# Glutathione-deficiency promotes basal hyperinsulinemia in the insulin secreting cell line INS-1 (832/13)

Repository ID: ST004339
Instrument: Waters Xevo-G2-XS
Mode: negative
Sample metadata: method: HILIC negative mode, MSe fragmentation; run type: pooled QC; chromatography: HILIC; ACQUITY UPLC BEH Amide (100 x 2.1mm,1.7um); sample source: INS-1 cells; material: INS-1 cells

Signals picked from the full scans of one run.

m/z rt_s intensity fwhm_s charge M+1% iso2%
351.128 240 3.3e4 7 - - -
103.055 240 2.4e4 5 1 9 -
258.056 240 2.1e4 7 - - -
172.098 240 1.9e4 6 - - -
569.270 240 1.5e4 7 - - -
283.029 240 1.5e4 12 - - -
656.397 240 1.4e4 6 1 32 -
237.090 240 8.8e3 8 - - -
360.176 240 8.5e3 6 - - -
260.073 240 5.5e3 14 - - -
118.064 240 3.9e3 4 - - -
411.139 240 3.5e3 5 - - -
265.147 240 3.3e3 15 - - -
427.115 240 3.3e3 8 - - -
243.160 240 3.0e3 5 - - -
516.198 240 2.9e3 5 - - -
72.007 240 2.9e3 5 - - -
292.070 240 2.4e3 6 - - -
297.151 240 2.4e3 5 - - -
116.049 241 6.9e4 6 1 7 -
142.065 241 3.2e4 6 1 10 -
342.166 241 3.2e4 6 - - -
371.103 241 2.6e4 10 - - -
398.110 241 2.1e4 11 1 23 -
159.091 241 1.9e4 5 - - -
429.153 241 1.4e4 5 - - -
298.141 241 1.3e4 5 - - -
469.143 241 1.2e4 10 - - -
442.139 241 1.1e4 10 1 29 40
373.100 241 1.1e4 11 - - -
540.179 241 8.0e3 12 - - -
189.067 241 6.5e3 9 - - -
408.132 241 6.3e3 5 - - -
425.121 241 6.3e3 13 - - -
263.036 241 5.8e3 7 - - -
487.111 241 5.3e3 6 - - -
371.230 241 4.7e3 7 - - -
306.083 241 4.5e3 8 - - -
471.140 241 4.1e3 12 1 42 -
186.055 241 4.0e3 7 - - -
